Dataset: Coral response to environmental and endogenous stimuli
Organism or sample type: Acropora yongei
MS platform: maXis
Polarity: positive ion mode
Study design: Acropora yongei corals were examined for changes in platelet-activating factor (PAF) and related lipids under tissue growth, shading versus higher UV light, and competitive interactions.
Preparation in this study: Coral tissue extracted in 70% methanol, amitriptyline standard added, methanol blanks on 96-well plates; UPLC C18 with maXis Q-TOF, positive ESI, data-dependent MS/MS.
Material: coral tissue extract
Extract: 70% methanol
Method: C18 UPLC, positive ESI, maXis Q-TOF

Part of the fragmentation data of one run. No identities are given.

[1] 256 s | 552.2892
[115.036, 14%]
[129.102, 15%]
[133.964, 15%]
[184.073, 100%]
[261.039, 18%]
[262.140, 16%]
[365.173, 15%]
[368.193, 15%]
[453.811, 15%]
[484.310, 15%]

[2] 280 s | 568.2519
[137.058, 31%]
[221.182, 16%]
[231.174, 15%]
[249.186, 17%]
[277.179, 100%]
[278.182, 13%]
[351.216, 45%]
[352.223, 20%]
[364.218, 23%]
[383.242, 29%]

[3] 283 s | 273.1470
[95.086, 44%]
[107.082, 25%]
[178.102, 26%]
[199.058, 25%]
[205.140, 27%]
[217.112, 28%]
[225.104, 25%]
[226.121, 26%]
[244.129, 100%]
[253.132, 44%]

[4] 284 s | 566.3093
[157.136, 9%]
[172.111, 8%]
[173.025, 8%]
[184.073, 100%]
[185.072, 17%]
[203.179, 8%]
[205.115, 8%]
[315.088, 8%]
[351.207, 13%]
[366.839, 8%]

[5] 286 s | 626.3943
[104.107, 33%]
[132.101, 15%]
[137.140, 13%]
[176.089, 13%]
[209.081, 14%]
[226.159, 15%]
[313.158, 12%]
[566.078, 14%]
[604.175, 13%]
[626.388, 100%]

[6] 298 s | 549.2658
[127.030, 15%]
[184.068, 16%]
[217.076, 19%]
[303.191, 24%]
[311.193, 19%]
[419.416, 22%]
[420.893, 20%]
[432.862, 15%]
[439.162, 19%]
[549.271, 100%]

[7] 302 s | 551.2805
[195.030, 10%]
[273.958, 11%]
[380.197, 13%]
[390.239, 11%]
[433.856, 11%]
[441.166, 19%]
[462.523, 11%]
[548.255, 15%]
[549.260, 54%]
[551.280, 100%]

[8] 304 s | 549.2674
[137.056, 19%]
[184.077, 20%]
[229.065, 22%]
[233.037, 23%]
[359.685, 21%]
[432.080, 21%]
[435.458, 23%]
[465.541, 19%]
[524.876, 26%]
[549.269, 100%]

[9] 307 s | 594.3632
[104.106, 46%]
[132.100, 42%]
[179.070, 18%]
[195.024, 15%]
[234.150, 19%]
[277.228, 18%]
[305.214, 17%]
[430.880, 15%]
[592.355, 22%]
[594.360, 100%]

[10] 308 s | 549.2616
[104.108, 100%]
[105.123, 20%]
[178.109, 17%]
[219.136, 15%]
[298.988, 15%]
[454.049, 15%]
[487.192, 16%]
[534.339, 79%]
[535.340, 18%]
[549.259, 45%]

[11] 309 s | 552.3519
[104.106, 100%]
[125.000, 17%]
[132.102, 23%]
[178.108, 26%]
[184.073, 68%]
[534.342, 95%]
[535.341, 19%]
[536.345, 13%]
[550.273, 13%]
[552.352, 94%]

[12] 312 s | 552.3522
[104.106, 86%]
[132.101, 14%]
[133.105, 13%]
[184.075, 31%]
[361.217, 12%]
[534.343, 63%]
[535.344, 14%]
[536.344, 14%]
[550.343, 23%]
[552.349, 100%]

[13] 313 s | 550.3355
[104.106, 50%]
[132.103, 11%]
[151.040, 9%]
[178.110, 12%]
[179.145, 9%]
[263.134, 9%]
[410.953, 9%]
[431.212, 15%]
[534.343, 24%]
[550.338, 100%]

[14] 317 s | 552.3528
[104.108, 22%]
[132.105, 19%]
[184.072, 41%]
[231.045, 19%]
[244.921, 19%]
[278.150, 19%]
[337.235, 19%]
[402.397, 22%]
[517.136, 20%]
[550.341, 100%]

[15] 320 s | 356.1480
[147.030, 35%]
[156.035, 37%]
[158.997, 30%]
[191.034, 21%]
[194.096, 19%]
[275.121, 100%]
[293.054, 17%]
[311.059, 23%]
[313.147, 24%]
[356.146, 34%]

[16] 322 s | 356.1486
[131.001, 33%]
[147.031, 29%]
[156.036, 66%]
[158.997, 39%]
[194.095, 50%]
[228.058, 36%]
[275.121, 100%]
[293.054, 33%]
[313.150, 31%]
[356.146, 36%]

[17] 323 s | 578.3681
[104.106, 54%]
[132.101, 24%]
[178.109, 14%]
[184.074, 18%]
[311.073, 7%]
[386.221, 8%]
[560.356, 51%]
[561.363, 20%]
[562.379, 7%]
[578.369, 100%]

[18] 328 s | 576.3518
[104.106, 100%]
[132.103, 47%]
[178.109, 8%]
[279.073, 8%]
[304.248, 8%]
[357.154, 14%]
[367.131, 8%]
[560.357, 54%]
[561.365, 11%]
[576.350, 84%]

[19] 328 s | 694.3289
[123.082, 75%]
[162.132, 100%]
[259.204, 85%]
[269.185, 81%]
[353.267, 72%]
[375.152, 96%]
[387.216, 74%]
[395.179, 79%]
[412.927, 81%]
[534.134, 74%]

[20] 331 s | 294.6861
[117.997, 31%]
[125.000, 32%]
[125.098, 18%]
[184.073, 100%]
[193.125, 21%]
[214.914, 20%]
[227.907, 23%]
[229.956, 19%]
[235.208, 22%]
[235.944, 24%]

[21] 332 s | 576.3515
[104.108, 36%]
[105.110, 21%]
[113.061, 14%]
[132.101, 24%]
[219.059, 13%]
[292.878, 13%]
[385.355, 13%]
[491.568, 19%]
[560.359, 17%]
[576.355, 100%]

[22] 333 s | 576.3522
[104.106, 28%]
[107.965, 26%]
[132.101, 19%]
[169.106, 16%]
[333.176, 17%]
[388.306, 18%]
[431.236, 18%]
[509.261, 18%]
[511.269, 20%]
[576.353, 100%]

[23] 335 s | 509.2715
[104.117, 4%]
[185.115, 5%]
[292.892, 4%]
[310.312, 5%]
[330.139, 5%]
[359.364, 5%]
[361.242, 4%]
[367.388, 4%]
[405.060, 5%]
[509.269, 100%]

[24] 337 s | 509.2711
[104.107, 100%]
[132.100, 20%]
[178.106, 34%]
[179.103, 21%]
[194.111, 20%]
[267.897, 21%]
[337.209, 23%]
[339.182, 21%]
[381.190, 20%]
[509.279, 31%]

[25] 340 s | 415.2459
[107.084, 11%]
[111.077, 8%]
[117.070, 13%]
[119.085, 100%]
[120.091, 12%]
[135.079, 12%]
[140.963, 8%]
[179.915, 8%]
[184.014, 7%]
[201.133, 7%]

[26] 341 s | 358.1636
[127.039, 25%]
[147.030, 26%]
[156.038, 100%]
[182.038, 22%]
[228.056, 40%]
[237.059, 27%]
[277.135, 89%]
[293.051, 21%]
[317.177, 34%]
[358.163, 32%]

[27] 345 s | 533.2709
[184.071, 19%]
[193.084, 8%]
[203.057, 8%]
[259.082, 8%]
[334.718, 8%]
[336.840, 8%]
[369.068, 8%]
[394.350, 8%]
[428.863, 8%]
[533.271, 100%]

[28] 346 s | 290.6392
[124.999, 58%]
[136.929, 20%]
[162.945, 24%]
[166.067, 17%]
[180.956, 20%]
[181.024, 43%]
[183.030, 17%]
[184.073, 100%]
[198.967, 21%]
[240.100, 76%]

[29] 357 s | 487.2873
[139.028, 3%]
[169.096, 2%]
[173.022, 3%]
[217.102, 2%]
[285.241, 3%]
[293.143, 3%]
[327.901, 2%]
[345.227, 3%]
[485.253, 2%]
[487.287, 100%]

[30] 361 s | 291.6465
[104.106, 25%]
[112.993, 43%]
[125.001, 46%]
[180.959, 25%]
[184.074, 100%]
[198.971, 30%]
[222.018, 30%]
[228.985, 28%]
[240.103, 53%]
[241.103, 28%]

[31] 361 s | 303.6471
[104.107, 33%]
[112.990, 27%]
[117.071, 17%]
[124.999, 44%]
[162.947, 27%]
[166.060, 16%]
[181.027, 31%]
[184.073, 90%]
[185.073, 15%]
[240.098, 100%]

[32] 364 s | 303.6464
[125.002, 34%]
[136.998, 30%]
[147.124, 30%]
[156.013, 32%]
[157.024, 34%]
[180.971, 31%]
[181.028, 39%]
[184.073, 74%]
[212.237, 100%]
[240.098, 43%]

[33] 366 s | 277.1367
[110.014, 16%]
[121.100, 24%]
[123.107, 17%]
[131.002, 56%]
[140.989, 18%]
[156.037, 100%]
[165.045, 18%]
[191.024, 21%]
[217.036, 29%]
[265.110, 16%]

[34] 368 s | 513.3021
[104.105, 4%]
[107.084, 4%]
[136.050, 4%]
[186.058, 5%]
[219.207, 4%]
[235.062, 4%]
[253.073, 4%]
[400.061, 4%]
[414.155, 5%]
[513.303, 100%]

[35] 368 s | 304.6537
[104.109, 38%]
[112.991, 72%]
[125.001, 39%]
[162.944, 47%]
[172.953, 25%]
[181.027, 46%]
[184.074, 73%]
[198.967, 30%]
[210.963, 46%]
[240.097, 100%]

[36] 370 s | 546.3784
[144.116, 8%]
[184.073, 100%]
[185.076, 14%]
[266.122, 8%]
[277.132, 9%]
[363.285, 11%]
[370.074, 8%]
[514.934, 9%]
[523.131, 9%]
[546.379, 19%]

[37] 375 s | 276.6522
[99.988, 90%]
[112.989, 78%]
[130.025, 65%]
[131.091, 55%]
[158.040, 62%]
[167.042, 100%]
[180.947, 51%]
[184.071, 73%]
[192.953, 52%]
[202.870, 50%]

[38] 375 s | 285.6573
[104.109, 48%]
[112.991, 100%]
[162.946, 45%]
[180.955, 32%]
[184.073, 84%]
[192.956, 33%]
[224.101, 24%]
[228.977, 27%]
[242.284, 24%]
[262.038, 24%]

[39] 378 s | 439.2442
[98.982, 57%]
[113.093, 20%]
[197.128, 26%]
[207.086, 21%]
[225.070, 21%]
[266.285, 33%]
[275.092, 20%]
[338.131, 24%]
[365.210, 27%]
[439.245, 100%]

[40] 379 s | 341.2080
[107.085, 65%]
[117.068, 90%]
[119.083, 75%]
[129.068, 61%]
[131.083, 69%]
[134.095, 86%]
[146.093, 94%]
[155.084, 60%]
[174.126, 73%]
[175.133, 100%]

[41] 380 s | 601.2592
[145.102, 8%]
[147.115, 9%]
[156.085, 8%]
[160.996, 8%]
[273.190, 9%]
[301.212, 12%]
[341.203, 11%]
[344.018, 8%]
[363.251, 11%]
[601.264, 100%]

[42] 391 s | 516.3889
[104.107, 47%]
[132.103, 25%]
[153.086, 12%]
[316.194, 12%]
[359.908, 12%]
[381.155, 15%]
[389.951, 11%]
[420.219, 13%]
[460.274, 11%]
[516.389, 100%]

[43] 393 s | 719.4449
[183.100, 7%]
[184.070, 13%]
[226.952, 7%]
[274.102, 9%]
[354.372, 7%]
[371.219, 100%]
[372.224, 25%]
[373.220, 9%]
[464.300, 7%]
[716.552, 11%]

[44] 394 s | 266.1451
[97.066, 16%]
[98.984, 100%]
[123.122, 20%]
[131.002, 18%]
[156.045, 19%]
[166.063, 17%]
[169.046, 19%]
[177.009, 18%]
[195.068, 18%]
[216.985, 16%]

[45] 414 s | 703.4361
[115.038, 13%]
[184.069, 14%]
[193.087, 14%]
[310.193, 13%]
[363.217, 100%]
[364.219, 38%]
[373.237, 18%]
[374.217, 14%]
[436.734, 14%]
[437.895, 12%]

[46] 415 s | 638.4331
[125.000, 11%]
[184.073, 100%]
[184.104, 11%]
[185.089, 16%]
[326.904, 9%]
[339.201, 10%]
[373.235, 11%]
[426.851, 11%]
[482.353, 9%]
[605.228, 9%]

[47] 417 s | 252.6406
[118.921, 42%]
[136.931, 100%]
[154.941, 42%]
[172.951, 13%]
[174.945, 42%]
[192.954, 20%]
[210.966, 10%]
[211.978, 11%]
[212.982, 8%]
[230.946, 10%]

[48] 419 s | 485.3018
[107.965, 3%]
[120.968, 3%]
[176.990, 10%]
[195.005, 4%]
[220.035, 7%]
[381.960, 4%]
[427.267, 11%]
[445.269, 100%]
[446.271, 9%]
[455.275, 3%]

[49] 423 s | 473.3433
[152.005, 10%]
[184.071, 14%]
[223.069, 13%]
[272.908, 11%]
[289.215, 13%]
[314.093, 14%]
[345.137, 15%]
[423.175, 15%]
[471.223, 14%]
[473.344, 100%]

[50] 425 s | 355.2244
[105.068, 100%]
[119.082, 55%]
[122.096, 45%]
[129.068, 48%]
[134.092, 54%]
[146.096, 51%]
[155.080, 70%]
[158.107, 44%]
[237.165, 63%]
[324.235, 49%]

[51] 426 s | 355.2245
[91.055, 31%]
[105.070, 30%]
[117.068, 100%]
[119.086, 32%]
[129.069, 38%]
[133.102, 40%]
[134.095, 47%]
[146.097, 38%]
[159.116, 34%]
[186.129, 58%]

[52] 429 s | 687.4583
[298.243, 13%]
[345.897, 12%]
[355.224, 100%]
[356.235, 27%]
[362.048, 13%]
[384.856, 13%]
[385.180, 14%]
[524.384, 13%]
[527.104, 14%]
[596.331, 13%]

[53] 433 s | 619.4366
[133.097, 14%]
[245.111, 12%]
[245.145, 14%]
[277.921, 13%]
[294.177, 14%]
[342.231, 14%]
[345.915, 14%]
[367.033, 13%]
[494.888, 13%]
[619.436, 100%]

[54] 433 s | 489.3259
[111.045, 80%]
[239.029, 73%]
[318.925, 68%]
[357.880, 66%]
[379.928, 88%]
[389.342, 68%]
[401.170, 65%]
[424.907, 68%]
[445.266, 100%]
[471.308, 64%]

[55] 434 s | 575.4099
[107.963, 6%]
[129.056, 7%]
[158.965, 6%]
[164.110, 7%]
[166.053, 6%]
[389.303, 6%]
[393.344, 6%]
[488.296, 6%]
[573.370, 9%]
[575.411, 100%]

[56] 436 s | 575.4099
[103.037, 16%]
[158.963, 13%]
[209.073, 15%]
[236.924, 16%]
[250.946, 15%]
[273.895, 13%]
[393.331, 24%]
[507.366, 14%]
[572.341, 13%]
[575.414, 100%]

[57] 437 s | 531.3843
[179.118, 11%]
[244.143, 12%]
[295.164, 11%]
[302.187, 13%]
[353.200, 14%]
[437.507, 12%]
[458.786, 12%]
[474.294, 16%]
[512.327, 11%]
[531.385, 100%]

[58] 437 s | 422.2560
[112.992, 14%]
[221.117, 40%]
[353.208, 34%]
[367.194, 26%]
[376.191, 18%]
[385.273, 22%]
[402.181, 15%]
[403.280, 100%]
[404.282, 26%]
[405.303, 33%]

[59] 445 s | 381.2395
[131.084, 100%]
[144.092, 60%]
[145.103, 69%]
[150.143, 75%]
[177.124, 77%]
[184.079, 63%]
[230.921, 66%]
[249.165, 61%]
[305.204, 82%]
[321.153, 62%]

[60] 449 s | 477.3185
[272.179, 20%]
[341.177, 20%]
[358.202, 58%]
[359.211, 21%]
[441.299, 24%]
[442.289, 27%]
[445.298, 22%]
[459.307, 100%]
[460.310, 34%]
[477.322, 84%]

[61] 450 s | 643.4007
[274.752, 3%]
[325.204, 3%]
[341.179, 100%]
[342.181, 21%]
[342.227, 3%]
[343.184, 3%]
[345.179, 3%]
[359.188, 13%]
[360.205, 3%]
[363.185, 3%]

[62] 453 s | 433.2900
[190.059, 17%]
[287.090, 19%]
[321.111, 18%]
[373.163, 18%]
[383.252, 34%]
[384.266, 17%]
[401.244, 18%]
[415.284, 100%]
[431.282, 20%]
[433.292, 47%]

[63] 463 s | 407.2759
[149.024, 12%]
[158.963, 7%]
[163.051, 7%]
[181.196, 7%]
[192.109, 9%]
[281.173, 9%]
[282.161, 8%]
[295.155, 32%]
[405.353, 8%]
[407.277, 100%]

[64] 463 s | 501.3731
[121.101, 14%]
[149.024, 17%]
[217.202, 14%]
[221.082, 18%]
[226.944, 15%]
[290.129, 19%]
[333.296, 17%]
[359.312, 15%]
[446.335, 16%]
[501.374, 100%]

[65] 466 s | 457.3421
[267.158, 79%]
[293.177, 82%]
[303.170, 87%]
[313.221, 75%]
[314.208, 88%]
[331.206, 94%]
[341.252, 79%]
[395.279, 78%]
[423.166, 82%]
[455.178, 100%]

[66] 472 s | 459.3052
[135.117, 16%]
[257.036, 13%]
[277.112, 13%]
[327.901, 13%]
[344.200, 13%]
[344.248, 13%]
[360.233, 15%]
[404.323, 16%]
[457.348, 100%]
[459.306, 33%]

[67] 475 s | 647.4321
[174.140, 16%]
[196.123, 15%]
[297.257, 21%]
[343.193, 100%]
[344.199, 34%]
[361.202, 20%]
[362.202, 23%]
[404.720, 15%]
[421.146, 15%]
[617.876, 16%]

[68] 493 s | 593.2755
[288.917, 17%]
[300.915, 15%]
[302.918, 14%]
[304.919, 14%]
[306.200, 17%]
[438.907, 16%]
[447.185, 15%]
[525.282, 14%]
[533.256, 20%]
[593.276, 100%]

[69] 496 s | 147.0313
[46.974, 10%]
[115.051, 9%]
[119.069, 12%]
[120.081, 34%]
[122.095, 14%]
[123.963, 13%]
[132.070, 23%]
[134.095, 39%]
[135.105, 100%]
[136.103, 16%]

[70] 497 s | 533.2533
[204.932, 6%]
[235.131, 6%]
[262.922, 6%]
[319.227, 5%]
[514.248, 6%]
[515.243, 79%]
[516.246, 23%]
[518.226, 7%]
[531.368, 9%]
[533.253, 100%]

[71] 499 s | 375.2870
[123.080, 47%]
[135.118, 29%]
[145.112, 17%]
[173.134, 21%]
[179.144, 100%]
[180.149, 32%]
[212.132, 17%]
[313.202, 24%]
[331.215, 50%]
[375.290, 22%]

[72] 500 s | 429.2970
[179.141, 10%]
[209.041, 13%]
[330.844, 10%]
[356.195, 9%]
[389.299, 9%]
[411.286, 100%]
[412.290, 32%]
[413.297, 9%]
[427.349, 15%]
[429.292, 16%]

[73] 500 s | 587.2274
[235.135, 4%]
[484.232, 5%]
[511.212, 4%]
[512.221, 4%]
[514.225, 4%]
[527.206, 10%]
[528.207, 6%]
[543.235, 12%]
[544.243, 6%]
[587.229, 100%]

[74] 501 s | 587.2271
[323.250, 6%]
[387.091, 6%]
[483.215, 7%]
[511.201, 6%]
[527.191, 10%]
[528.215, 6%]
[543.237, 11%]
[544.229, 6%]
[544.278, 5%]
[587.227, 100%]

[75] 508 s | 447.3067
[147.063, 12%]
[158.967, 13%]
[274.123, 12%]
[289.232, 12%]
[386.291, 13%]
[400.264, 18%]
[415.280, 55%]
[416.292, 14%]
[417.290, 12%]
[447.309, 100%]

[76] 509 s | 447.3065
[361.267, 21%]
[381.293, 16%]
[383.257, 23%]
[389.283, 15%]
[402.269, 14%]
[415.279, 63%]
[416.285, 25%]
[417.283, 15%]
[418.312, 17%]
[447.306, 100%]

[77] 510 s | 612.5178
[135.004, 13%]
[177.164, 18%]
[236.929, 13%]
[257.246, 17%]
[269.172, 12%]
[297.203, 62%]
[298.214, 14%]
[381.281, 18%]
[554.321, 13%]
[612.517, 100%]

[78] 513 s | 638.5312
[226.952, 25%]
[235.126, 16%]
[247.246, 15%]
[252.968, 15%]
[265.249, 15%]
[279.193, 16%]
[297.203, 26%]
[318.165, 18%]
[632.780, 17%]
[638.536, 100%]

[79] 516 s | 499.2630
[127.044, 20%]
[141.058, 20%]
[171.118, 19%]
[184.890, 18%]
[219.018, 21%]
[337.228, 22%]
[341.177, 100%]
[342.182, 25%]
[361.160, 29%]
[418.240, 19%]

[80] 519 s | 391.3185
[109.107, 9%]
[123.080, 9%]
[137.136, 9%]
[179.143, 100%]
[180.145, 20%]
[193.158, 8%]
[194.163, 10%]
[221.117, 9%]
[345.238, 9%]
[391.321, 11%]

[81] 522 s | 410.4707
[150.129, 16%]
[179.145, 15%]
[184.074, 17%]
[186.222, 16%]
[227.103, 21%]
[236.104, 16%]
[264.130, 19%]
[341.168, 15%]
[343.204, 17%]
[410.470, 100%]

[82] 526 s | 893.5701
[135.005, 73%]
[184.072, 93%]
[226.949, 86%]
[242.932, 78%]
[420.910, 75%]
[421.907, 78%]
[482.881, 81%]
[520.283, 93%]
[557.895, 88%]
[613.409, 100%]

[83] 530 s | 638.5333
[123.043, 17%]
[151.145, 50%]
[181.075, 16%]
[232.891, 13%]
[250.152, 14%]
[267.263, 23%]
[295.186, 38%]
[296.198, 15%]
[297.191, 17%]
[638.532, 100%]

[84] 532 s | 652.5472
[135.005, 13%]
[142.171, 14%]
[158.976, 13%]
[187.143, 14%]
[207.173, 23%]
[341.256, 13%]
[365.312, 13%]
[577.844, 13%]
[586.815, 14%]
[652.555, 100%]

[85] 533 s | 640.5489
[158.967, 19%]
[175.156, 12%]
[207.121, 12%]
[226.950, 12%]
[288.160, 12%]
[297.204, 29%]
[307.253, 13%]
[336.936, 17%]
[638.541, 38%]
[640.551, 100%]

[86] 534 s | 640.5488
[135.116, 6%]
[178.166, 5%]
[195.174, 9%]
[267.270, 7%]
[285.282, 6%]
[297.208, 22%]
[298.207, 8%]
[326.918, 6%]
[638.528, 10%]
[640.550, 100%]

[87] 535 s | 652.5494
[143.088, 8%]
[184.890, 8%]
[189.167, 7%]
[208.179, 14%]
[244.993, 8%]
[279.167, 8%]
[294.939, 8%]
[309.211, 11%]
[368.273, 8%]
[652.554, 100%]

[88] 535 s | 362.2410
[123.979, 10%]
[124.085, 11%]
[135.079, 11%]
[147.113, 12%]
[149.024, 10%]
[155.070, 10%]
[251.124, 12%]
[344.215, 11%]
[360.177, 8%]
[362.239, 100%]

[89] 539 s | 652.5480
[289.157, 18%]
[294.942, 20%]
[310.207, 21%]
[329.246, 46%]
[368.274, 30%]
[370.293, 17%]
[432.829, 18%]
[447.408, 20%]
[552.800, 20%]
[652.552, 100%]

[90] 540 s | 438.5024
[107.972, 4%]
[123.045, 4%]
[184.888, 4%]
[214.257, 5%]
[218.200, 4%]
[220.940, 5%]
[241.934, 4%]
[377.188, 4%]
[395.311, 3%]
[438.504, 100%]

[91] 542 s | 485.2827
[158.965, 16%]
[176.988, 16%]
[233.992, 16%]
[312.300, 16%]
[329.171, 15%]
[385.267, 77%]
[417.298, 100%]
[418.307, 26%]
[419.298, 25%]
[482.508, 17%]

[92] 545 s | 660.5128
[262.252, 34%]
[263.257, 11%]
[280.265, 10%]
[500.480, 35%]
[501.484, 13%]
[518.490, 100%]
[519.494, 42%]
[520.499, 14%]
[598.460, 8%]
[599.467, 9%]

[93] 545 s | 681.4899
[120.965, 29%]
[164.006, 54%]
[226.943, 16%]
[512.836, 16%]
[540.474, 100%]
[541.479, 40%]
[542.469, 36%]
[638.451, 50%]
[639.450, 28%]
[681.492, 48%]

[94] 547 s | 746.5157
[184.072, 32%]
[185.069, 9%]
[200.955, 15%]
[243.935, 8%]
[320.142, 9%]
[336.929, 11%]
[388.860, 9%]
[404.914, 11%]
[692.824, 11%]
[746.516, 100%]

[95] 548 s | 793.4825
[158.965, 11%]
[184.074, 100%]
[185.076, 13%]
[252.911, 5%]
[300.908, 5%]
[310.926, 5%]
[517.330, 6%]
[731.485, 6%]
[791.555, 7%]
[793.481, 29%]

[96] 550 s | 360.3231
[92.054, 63%]
[133.102, 100%]
[137.096, 65%]
[158.967, 94%]
[226.952, 69%]
[275.147, 66%]
[307.234, 74%]
[321.242, 63%]
[324.400, 79%]
[358.237, 94%]

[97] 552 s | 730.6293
[226.952, 5%]
[320.851, 3%]
[320.886, 4%]
[359.308, 3%]
[360.326, 5%]
[362.935, 3%]
[390.073, 3%]
[393.298, 100%]
[394.299, 33%]
[395.306, 13%]

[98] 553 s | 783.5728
[184.074, 14%]
[185.074, 3%]
[200.954, 2%]
[393.297, 100%]
[394.300, 22%]
[395.301, 6%]
[410.272, 3%]
[413.267, 60%]
[414.269, 21%]
[415.270, 3%]

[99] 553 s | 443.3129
[124.076, 10%]
[184.890, 14%]
[196.104, 14%]
[223.128, 10%]
[382.365, 11%]
[411.286, 100%]
[412.290, 12%]
[413.308, 10%]
[441.199, 11%]
[443.315, 48%]

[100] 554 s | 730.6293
[125.009, 13%]
[158.965, 24%]
[200.959, 11%]
[226.950, 13%]
[336.928, 12%]
[374.826, 12%]
[377.241, 13%]
[393.296, 100%]
[394.293, 30%]
[394.338, 14%]

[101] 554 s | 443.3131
[179.143, 11%]
[183.012, 12%]
[221.941, 11%]
[223.167, 13%]
[389.305, 28%]
[411.286, 100%]
[412.288, 38%]
[413.309, 26%]
[441.308, 11%]
[443.313, 93%]

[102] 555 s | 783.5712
[184.074, 16%]
[185.069, 4%]
[393.299, 100%]
[394.304, 26%]
[413.266, 45%]
[414.264, 9%]
[416.284, 5%]
[443.319, 10%]
[764.547, 7%]
[765.576, 5%]

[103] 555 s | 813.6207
[184.075, 12%]
[200.948, 4%]
[226.946, 4%]
[336.939, 5%]
[411.292, 5%]
[441.295, 3%]
[443.314, 100%]
[444.316, 31%]
[445.324, 6%]
[757.519, 7%]

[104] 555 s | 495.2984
[123.943, 11%]
[149.133, 10%]
[164.934, 11%]
[220.931, 11%]
[318.794, 12%]
[321.982, 10%]
[381.229, 13%]
[389.327, 11%]
[413.268, 13%]
[495.296, 100%]

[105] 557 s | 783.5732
[158.981, 18%]
[184.070, 100%]
[200.947, 23%]
[226.956, 27%]
[294.927, 17%]
[393.297, 81%]
[394.301, 34%]
[413.264, 71%]
[414.264, 27%]
[764.536, 33%]

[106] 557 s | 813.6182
[171.121, 9%]
[184.073, 30%]
[200.956, 10%]
[264.916, 9%]
[404.910, 10%]
[420.404, 9%]
[443.314, 100%]
[444.315, 25%]
[494.867, 10%]
[811.730, 10%]

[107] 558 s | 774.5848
[107.968, 13%]
[158.960, 16%]
[226.950, 14%]
[259.204, 13%]
[294.941, 13%]
[301.931, 14%]
[413.249, 15%]
[415.275, 18%]
[538.335, 16%]
[774.588, 100%]

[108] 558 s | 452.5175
[158.958, 8%]
[175.955, 11%]
[201.116, 9%]
[234.919, 8%]
[301.137, 7%]
[365.183, 8%]
[393.252, 8%]
[413.252, 8%]
[414.269, 7%]
[452.517, 100%]

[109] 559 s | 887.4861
[158.960, 16%]
[216.914, 17%]
[226.958, 18%]
[294.943, 16%]
[442.969, 15%]
[515.883, 15%]
[816.593, 29%]
[819.496, 100%]
[820.507, 52%]
[821.523, 19%]

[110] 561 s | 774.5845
[159.968, 27%]
[200.952, 20%]
[226.950, 26%]
[264.126, 18%]
[264.919, 18%]
[404.347, 19%]
[404.922, 23%]
[437.890, 19%]
[651.352, 19%]
[774.581, 100%]

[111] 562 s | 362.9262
[123.894, 20%]
[158.965, 100%]
[177.128, 22%]
[179.147, 22%]
[193.114, 21%]
[206.159, 20%]
[226.955, 48%]
[259.207, 20%]
[263.156, 31%]
[361.247, 20%]

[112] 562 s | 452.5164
[133.980, 11%]
[228.228, 11%]
[228.259, 10%]
[228.960, 13%]
[247.171, 14%]
[250.924, 13%]
[297.092, 11%]
[338.215, 14%]
[391.210, 14%]
[452.519, 100%]

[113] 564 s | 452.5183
[135.120, 20%]
[184.885, 30%]
[226.138, 22%]
[228.262, 14%]
[267.113, 12%]
[270.863, 15%]
[301.134, 14%]
[345.279, 18%]
[378.409, 13%]
[452.519, 100%]

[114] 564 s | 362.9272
[95.082, 57%]
[96.084, 53%]
[111.079, 57%]
[123.082, 64%]
[124.091, 58%]
[135.116, 58%]
[137.094, 55%]
[138.100, 64%]
[158.968, 62%]
[179.140, 100%]

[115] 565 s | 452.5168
[115.076, 15%]
[167.145, 19%]
[183.114, 19%]
[185.884, 14%]
[217.087, 20%]
[228.267, 31%]
[301.147, 18%]
[408.460, 15%]
[450.122, 25%]
[452.520, 100%]

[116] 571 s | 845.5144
[158.965, 18%]
[200.949, 25%]
[226.954, 16%]
[296.952, 17%]
[300.902, 18%]
[368.889, 22%]
[378.921, 21%]
[506.900, 22%]
[573.861, 16%]
[845.525, 100%]

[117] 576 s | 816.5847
[150.126, 22%]
[184.071, 16%]
[200.953, 26%]
[226.952, 29%]
[336.929, 40%]
[393.296, 20%]
[445.330, 100%]
[446.334, 20%]
[757.515, 25%]
[816.595, 44%]

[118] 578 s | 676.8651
[200.953, 100%]
[226.954, 12%]
[270.863, 14%]
[294.941, 14%]
[336.927, 30%]
[362.912, 13%]
[403.315, 14%]
[522.803, 13%]
[623.711, 12%]
[642.433, 12%]
